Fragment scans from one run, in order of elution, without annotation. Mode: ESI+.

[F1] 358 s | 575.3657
peak;m/z (Th);Relative intensity
1;108.061;31
2;121.067;31
3;129.946;37
4;145.100;58
5;151.068;44
6;189.128;49
7;227.124;32
8;273.831;32
9;277.138;37
10;301.186;31
11;320.231;32
12;331.187;52
13;332.190;37
14;335.182;41
15;339.684;33
16;365.136;100
17;391.198;52
18;401.262;32
19;443.066;32
20;460.270;34
21;475.298;32
22;559.453;32
23;572.365;36
24;572.399;33
25;573.295;35
26;573.347;61
27;573.369;62
28;573.396;38

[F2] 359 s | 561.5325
peak;m/z (Th);Relative intensity
1;105.072;28
2;105.125;31
3;115.054;29
4;119.084;28
5;121.100;38
6;133.100;46
7;135.117;43
8;159.121;37
9;163.106;36
10;172.104;29
11;173.132;40
12;175.106;45
13;177.092;37
14;179.181;39
15;187.153;41
16;205.130;54
17;207.117;31
18;209.158;30
19;259.143;33
20;265.147;29
21;326.244;32
22;345.201;31
23;363.207;34
24;387.221;40
25;417.336;28
26;431.385;37
27;449.357;30
28;559.328;100

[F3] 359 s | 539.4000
peak;m/z (Th);Relative intensity
1;97.104;27
2;109.126;28
3;121.061;29
4;121.104;27
5;123.049;32
6;125.102;36
7;149.104;32
8;151.065;29
9;163.083;28
10;163.113;29
11;187.145;28
12;194.148;29
13;210.130;28
14;211.099;30
15;231.122;27
16;240.132;29
17;262.181;29
18;267.120;28
19;283.246;28
20;293.110;27
21;293.212;32
22;309.081;29
23;314.192;28
24;365.135;46
25;381.226;30
26;443.464;29
27;536.328;35
28;537.343;100

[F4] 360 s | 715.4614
peak;m/z (Th);Relative intensity
1;95.084;26
2;119.085;24
3;123.080;17
4;125.097;19
5;149.095;17
6;184.069;16
7;195.098;17
8;227.128;23
9;273.194;16
10;275.208;18
11;291.169;21
12;349.209;18
13;365.139;20
14;371.158;34
15;377.199;21
16;403.276;18
17;419.226;21
18;429.237;20
19;433.248;22
20;455.373;100
21;456.374;17
22;496.326;18
23;529.271;17
24;543.328;20
25;674.425;18
26;711.434;28
27;711.471;18
28;713.457;48

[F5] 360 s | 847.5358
peak;m/z (Th);Relative intensity
1;135.085;47
2;145.105;47
3;159.120;47
4;171.105;70
5;184.081;57
6;241.150;52
7;245.132;63
8;253.161;49
9;277.219;56
10;291.198;51
11;339.291;54
12;347.089;75
13;359.213;52
14;365.133;58
15;403.237;51
16;429.177;71
17;435.275;46
18;509.394;56
19;523.313;73
20;547.354;47
21;553.308;53
22;591.229;70
23;659.359;81
24;702.428;49
25;717.377;51
26;843.461;54
27;845.460;69
28;845.505;100

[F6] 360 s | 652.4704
peak;m/z (Th);Relative intensity
1;88.027;4
2;93.067;5
3;107.051;4
4;109.101;4
5;124.997;8
6;153.130;4
7;155.073;4
8;171.106;5
9;175.087;5
10;180.090;4
11;184.074;100
12;185.074;11
13;209.093;4
14;209.124;4
15;214.092;4
16;237.104;5
17;335.188;5
18;361.175;4
19;363.098;4
20;365.130;6
21;372.176;4
22;375.197;4
23;461.276;6
24;465.292;10
25;635.412;7
26;649.425;12
27;649.439;9
28;650.437;10

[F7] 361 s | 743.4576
peak;m/z (Th);Relative intensity
1;95.088;6
2;97.102;5
3;105.068;6
4;107.085;6
5;110.103;3
6;125.097;17
7;143.090;4
8;153.091;3
9;165.091;3
10;171.102;17
11;184.071;4
12;189.118;4
13;227.128;7
14;239.240;6
15;245.140;8
16;313.273;8
17;314.279;4
18;403.276;4
19;411.255;4
20;419.236;4
21;483.368;100
22;484.371;18
23;485.377;8
24;487.231;3
25;739.351;4
26;739.452;4
27;741.454;5
28;743.447;6

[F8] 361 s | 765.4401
peak;m/z (Th);Relative intensity
1;97.099;8
2;105.067;12
3;161.131;9
4;198.049;11
5;203.050;20
6;227.125;19
7;283.019;100
8;284.019;14
9;285.021;8
10;343.189;13
11;347.081;9
12;349.170;9
13;415.222;13
14;425.257;8
15;449.253;10
16;483.368;16
17;487.238;8
18;505.349;63
19;505.406;9
20;506.353;18
21;507.350;9
22;523.359;17
23;527.140;9
24;579.354;11
25;761.422;14
26;762.469;9
27;763.433;15
28;763.451;14

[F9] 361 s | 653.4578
peak;m/z (Th);Relative intensity
1;107.087;10
2;121.100;7
3;124.998;9
4;145.101;8
5;147.117;8
6;151.114;9
7;163.111;10
8;173.130;8
9;184.074;100
10;185.076;9
11;227.125;8
12;227.171;9
13;277.223;8
14;291.234;8
15;293.171;11
16;301.107;8
17;321.182;8
18;337.221;8
19;447.300;7
20;465.297;13
21;466.302;9
22;467.285;11
23;469.326;9
24;639.325;10
25;649.437;9
26;650.428;20
27;651.408;62
28;651.912;18

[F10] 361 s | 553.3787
peak;m/z (Th);Relative intensity
1;86.105;14
2;123.082;21
3;165.090;63
4;171.103;27
5;172.126;17
6;177.130;20
7;179.112;17
8;188.067;16
9;194.117;21
10;227.129;21
11;245.091;18
12;246.166;15
13;263.209;16
14;291.193;27
15;292.202;36
16;365.228;18
17;369.227;33
18;372.245;17
19;380.400;15
20;393.231;21
21;409.220;18
22;410.219;16
23;454.271;15
24;458.246;15
25;497.317;15
26;505.302;15
27;533.351;18
28;551.349;100

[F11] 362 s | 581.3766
peak;m/z (Th);Relative intensity
1;107.091;8
2;125.096;13
3;153.090;9
4;187.144;6
5;211.095;32
6;227.127;13
7;245.084;9
8;249.106;8
9;265.147;7
10;301.140;100
11;302.144;31
12;303.147;6
13;337.216;6
14;337.229;7
15;353.190;7
16;371.235;13
17;372.243;6
18;391.209;18
19;393.223;37
20;394.228;19
21;437.218;25
22;437.276;7
23;438.219;9
24;449.380;7
25;578.361;7
26;578.399;11
27;578.864;6
28;579.316;61

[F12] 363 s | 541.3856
peak;m/z (Th);Relative intensity
1;107.088;7
2;119.089;9
3;147.118;7
4;149.101;8
5;164.123;7
6;171.105;10
7;191.104;14
8;207.144;7
9;221.206;7
10;226.250;8
11;244.111;7
12;261.109;92
13;262.115;18
14;263.123;9
15;265.142;9
16;267.155;20
17;294.207;15
18;295.228;10
19;301.142;43
20;302.143;11
21;350.232;7
22;355.285;12
23;417.210;10
24;478.276;7
25;507.261;9
26;507.361;8
27;538.338;26
28;539.352;100

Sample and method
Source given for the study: LapTop
MS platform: maXis
Study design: 47 runs from 96-well plate positions, measured on a maXis instrument.
Project: LapTop v2
Accession: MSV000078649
